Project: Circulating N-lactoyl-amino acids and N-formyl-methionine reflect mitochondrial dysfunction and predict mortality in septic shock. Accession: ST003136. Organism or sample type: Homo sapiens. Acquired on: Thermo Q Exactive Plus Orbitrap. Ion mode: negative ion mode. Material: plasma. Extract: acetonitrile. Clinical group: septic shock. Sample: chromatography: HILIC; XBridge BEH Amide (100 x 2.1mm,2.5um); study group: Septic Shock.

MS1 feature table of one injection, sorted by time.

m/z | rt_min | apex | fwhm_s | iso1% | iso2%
511.303 | 2.75 | 2.2e5 | 18 | 41 | -
209.068 | 2.75 | 2.1e5 | 17 | 17 | -
221.067 | 2.75 | 1.8e5 | 15 | - | -
165.092 | 2.75 | 1.4e5 | 23 | - | -
198.010 | 2.75 | 6.2e4 | 17 | - | -
310.015 | 2.75 | 5.4e4 | 18 | - | -
215.990 | 2.75 | 5.1e4 | 15 | - | -
117.046 | 2.75 | 5.0e4 | 19 | - | -
143.916 | 2.75 | 3.9e4 | 5 | - | -
107.025 | 2.75 | 3.1e4 | 26 | - | -
293.055 | 2.77 | 6.7e5 | 10 | 11 | 32
227.087 | 2.77 | 1.8e5 | 16 | - | -
125.036 | 2.77 | 1.8e5 | 11 | - | -
167.066 | 2.77 | 1.7e5 | 16 | - | -
203.042 | 2.77 | 1.1e5 | 10 | - | -
212.981 | 2.77 | 8.7e4 | 19 | - | -
243.104 | 2.77 | 4.4e4 | 11 | - | -
184.986 | 2.77 | 3.3e4 | 21 | - | -
257.078 | 2.79 | 4.1e5 | 11 | 11 | -
226.996 | 2.79 | 1.5e5 | 16 | - | -
117.014 | 2.79 | 1.1e5 | 6 | - | -
203.027 | 2.79 | 1.0e5 | 18 | - | -
132.067 | 2.79 | 7.8e4 | 10 | - | -
265.056 | 2.79 | 6.4e4 | 19 | - | -
197.022 | 2.79 | 5.8e4 | 13 | - | -
317.099 | 2.79 | 5.7e4 | 10 | - | -
199.038 | 2.79 | 5.6e4 | 15 | - | -
92.975 | 2.79 | 3.1e4 | 11 | - | -
143.108 | 2.81 | 7.8e5 | 5 | - | -
218.989 | 2.81 | 1.3e5 | 22 | - | -
144.967 | 2.81 | 1.1e5 | 18 | - | -
90.022 | 2.81 | 1.1e5 | 15 | - | -
117.099 | 2.81 | 8.9e4 | 18 | - | -
130.011 | 2.81 | 7.3e4 | 24 | - | -
116.973 | 2.81 | 4.1e4 | 12 | - | -
117.750 | 2.81 | 3.2e4 | 17 | - | -
255.082 | 2.81 | 3.1e4 | 6 | - | -
71.050 | 2.83 | 2.0e5 | 22 | - | -
320.074 | 2.83 | 1.5e5 | 10 | - | -
163.061 | 2.83 | 7.3e4 | 11 | - | -
345.094 | 2.83 | 5.8e4 | 11 | - | -
228.994 | 2.83 | 4.6e4 | 16 | - | -
197.007 | 2.85 | 7.2e5 | 19 | - | -
169.012 | 2.85 | 3.6e5 | 27 | 7 | -
221.999 | 2.85 | 9.7e4 | 23 | - | -
230.064 | 2.85 | 8.2e4 | 16 | - | -
300.039 | 2.85 | 5.4e4 | 30 | - | -
251.078 | 2.85 | 5.4e4 | 11 | - | -
235.119 | 2.85 | 5.1e4 | 13 | - | -
234.963 | 2.85 | 3.6e4 | 18 | - | -
223.082 | 2.85 | 3.4e4 | 12 | - | -
170.991 | 2.85 | 3.4e4 | 21 | - | -
147.977 | 2.85 | 3.2e4 | 18 | - | -
227.054 | 2.87 | 2.1e5 | 17 | - | -
199.059 | 2.87 | 1.4e5 | 18 | - | -
229.002 | 2.87 | 1.4e5 | 21 | - | -
99.045 | 2.87 | 1.2e5 | 31 | - | -
349.242 | 2.87 | 6.3e4 | 17 | - | -
307.005 | 2.87 | 5.6e4 | 17 | - | -
436.136 | 2.87 | 4.3e4 | 6 | - | -
239.060 | 2.87 | 4.1e4 | 24 | - | -
281.089 | 2.87 | 3.9e4 | 18 | - | -
281.124 | 2.87 | 3.4e4 | 9 | - | -
172.022 | 2.89 | 1.3e5 | 27 | - | -
506.265 | 2.89 | 1.3e5 | 26 | 32 | 28
117.014 | 2.89 | 9.1e4 | 12 | - | -
533.285 | 2.89 | 4.0e4 | 18 | - | -
241.217 | 2.89 | 3.1e4 | 23 | - | -
263.029 | 2.91 | 4.9e4 | 17 | - | -
102.038 | 2.91 | 4.8e4 | 90 | - | -
94.981 | 2.93 | 5.7e5 | 13 | - | -
133.051 | 2.93 | 3.7e5 | 23 | - | -
128.035 | 2.93 | 2.4e5 | 24 | - | -
127.001 | 2.93 | 2.2e5 | 32 | - | -
142.051 | 2.93 | 1.5e5 | 28 | - | -
125.024 | 2.93 | 1.4e5 | 23 | - | -
583.257 | 2.93 | 1.3e5 | 16 | 39 | -
217.089 | 2.93 | 1.0e5 | 11 | - | -
119.062 | 2.93 | 6.5e4 | 22 | - | -
288.049 | 2.93 | 6.0e4 | 13 | - | -
117.064 | 2.93 | 5.4e4 | 21 | - | -
117.042 | 2.93 | 5.2e4 | 11 | - | -
87.020 | 2.93 | 4.7e4 | 18 | - | -
119.068 | 2.93 | 4.3e4 | 19 | - | -
448.281 | 2.93 | 3.7e4 | 13 | - | -
90.047 | 2.93 | 3.5e4 | 9 | - | -
117.098 | 2.95 | 1.2e5 | 9 | - | -
538.254 | 2.95 | 4.5e4 | 27 | - | -
73.030 | 2.97 | 5.7e5 | 34 | - | -
117.052 | 2.97 | 3.3e5 | 21 | - | -
117.013 | 2.97 | 1.1e5 | 11 | - | -
372.105 | 2.97 | 3.5e4 | 7 | - | -
853.834 | 2.97 | 3.3e4 | 16 | - | -
89.990 | 2.97 | 3.3e4 | 7 | - | -
102.010 | 2.97 | 3.1e4 | 28 | - | -
757.273 | 2.99 | 6.6e4 | 25 | - | -
191.010 | 2.99 | 4.6e4 | 9 | - | -
152.047 | 2.99 | 4.4e4 | 13 | - | -
180.058 | 2.99 | 3.4e4 | 11 | - | -
162.049 | 2.99 | 3.4e4 | 15 | - | -
284.089 | 3.01 | 3.8e5 | 11 | 9 | -
147.066 | 3.01 | 3.2e5 | 26 | 7 | -
341.110 | 3.01 | 1.4e5 | 9 | - | -
93.035 | 3.01 | 1.1e5 | 18 | - | -
91.040 | 3.01 | 1.0e5 | 11 | - | -
477.214 | 3.01 | 8.1e4 | 51 | - | -
640.334 | 3.01 | 6.7e4 | 11 | - | -
320.066 | 3.01 | 5.7e4 | 11 | - | -
124.040 | 3.01 | 3.3e4 | 24 | - | -
149.047 | 3.03 | 1.5e5 | 10 | - | -
159.103 | 3.03 | 1.4e5 | 18 | - | -
317.066 | 3.03 | 1.1e5 | 10 | - | -
200.033 | 3.03 | 1.1e5 | 18 | - | -
603.223 | 3.03 | 7.0e4 | 12 | 39 | -
652.347 | 3.03 | 6.0e4 | 7 | - | -
291.048 | 3.03 | 5.7e4 | 9 | - | -
260.054 | 3.03 | 5.1e4 | 12 | - | -
463.147 | 3.03 | 4.7e4 | 7 | - | -
359.099 | 3.03 | 3.4e4 | 5 | - | -
233.155 | 3.03 | 3.4e4 | 28 | - | -
817.858 | 3.03 | 3.2e4 | 7 | - | -
85.005 | 3.05 | 8.9e5 | 13 | - | -
137.024 | 3.05 | 4.9e5 | 17 | 9 | -
91.030 | 3.05 | 2.6e5 | 108 | - | -
124.002 | 3.05 | 2.4e5 | 30 | - | -
203.033 | 3.05 | 1.6e5 | 10 | - | -
263.054 | 3.05 | 1.5e5 | 9 | - | -
177.040 | 3.05 | 1.5e5 | 13 | - | -
285.036 | 3.05 | 4.8e4 | 9 | - | -
360.110 | 3.05 | 4.4e4 | 6 | - | -
382.091 | 3.05 | 3.1e4 | 7 | - | -
161.046 | 3.07 | 3.7e5 | 37 | - | -
385.091 | 3.07 | 8.5e4 | 11 | 27 | -
181.009 | 3.07 | 6.5e4 | 10 | - | -
146.966 | 3.07 | 6.2e4 | 18 | - | -
176.984 | 3.07 | 6.0e4 | 11 | - | -
216.034 | 3.07 | 5.6e4 | 10 | - | -
94.981 | 3.09 | 6.3e5 | 11 | - | -
135.012 | 3.09 | 2.1e5 | 11 | - | -
266.028 | 3.09 | 9.1e4 | 10 | - | -
213.002 | 3.09 | 8.9e4 | 11 | - | -
275.997 | 3.09 | 6.9e4 | 10 | - | -
405.029 | 3.09 | 5.4e4 | 6 | - | -
114.936 | 3.09 | 4.8e4 | 23 | - | -
395.059 | 3.09 | 4.3e4 | 7 | - | -
157.013 | 3.11 | 3.3e5 | 5 | - | -
192.990 | 3.11 | 2.1e5 | 6 | - | -
460.217 | 3.11 | 1.3e5 | 15 | - | -
422.121 | 3.11 | 9.8e4 | 6 | - | -
106.041 | 3.11 | 8.0e4 | 40 | - | -
194.987 | 3.11 | 6.4e4 | 6 | - | -
317.089 | 3.11 | 4.3e4 | 5 | - | -
245.130 | 3.11 | 3.9e4 | 10 | - | -
183.986 | 3.11 | 3.3e4 | 10 | - | -
435.089 | 3.14 | 3.2e5 | 5 | - | -
306.058 | 3.14 | 3.0e5 | 7 | - | -
236.010 | 3.14 | 9.1e4 | 9 | - | -
421.092 | 3.14 | 6.1e4 | 5 | - | -
239.009 | 3.16 | 4.9e5 | 6 | - | -
186.056 | 3.16 | 2.7e5 | 11 | - | -
241.006 | 3.16 | 1.5e5 | 5 | - | -
119.947 | 3.16 | 1.4e5 | 5 | - | -
135.066 | 3.16 | 1.1e5 | 7 | - | -
195.087 | 3.16 | 9.4e4 | 8 | - | -
254.983 | 3.16 | 9.3e4 | 4 | - | -
425.120 | 3.18 | 5.7e5 | 7 | 19 | -
197.808 | 3.18 | 4.2e5 | 15 | - | -
195.811 | 3.18 | 3.4e5 | 14 | - | -
717.279 | 3.18 | 2.4e5 | 5 | - | -
199.805 | 3.18 | 2.3e5 | 11 | - | -
337.041 | 3.18 | 2.1e5 | 8 | - | -
383.047 | 3.18 | 1.7e5 | 5 | - | -
303.083 | 3.18 | 1.5e5 | 12 | - | -
142.066 | 3.18 | 1.5e5 | 11 | - | -
220.065 | 3.18 | 1.4e5 | 7 | - | -
158.021 | 3.18 | 1.2e5 | 17 | - | -
202.072 | 3.18 | 6.9e4 | 7 | - | -
363.109 | 3.18 | 6.7e4 | 5 | - | -
117.019 | 3.19 | 7.7e5 | 4 | 9 | -
250.949 | 3.19 | 4.8e5 | 7 | - | -
290.919 | 3.19 | 4.2e5 | 7 | - | -
197.068 | 3.19 | 3.4e5 | 12 | - | -
252.946 | 3.19 | 3.3e5 | 7 | - | -
92.026 | 3.19 | 2.8e5 | 9 | - | -
273.075 | 3.19 | 2.8e5 | 7 | - | -
136.028 | 3.19 | 2.1e5 | 8 | - | -
110.025 | 3.19 | 1.7e5 | 9 | - | -
201.027 | 3.19 | 1.6e5 | 9 | - | -
93.010 | 3.19 | 1.4e5 | 163 | - | -
226.997 | 3.19 | 1.4e5 | 13 | - | -
168.858 | 3.19 | 1.3e5 | 9 | - | -
304.896 | 3.19 | 1.3e5 | 6 | - | -
443.075 | 3.19 | 1.2e5 | 6 | - | -
302.899 | 3.19 | 1.2e5 | 6 | - | -
115.015 | 3.19 | 1.1e5 | 13 | - | -
763.320 | 3.19 | 1.1e5 | 12 | 45 | -
282.033 | 3.19 | 9.9e4 | 7 | - | -
496.193 | 3.19 | 9.5e4 | 9 | - | -
140.035 | 3.19 | 8.5e4 | 11 | - | -
228.966 | 3.19 | 7.5e4 | 6 | - | -
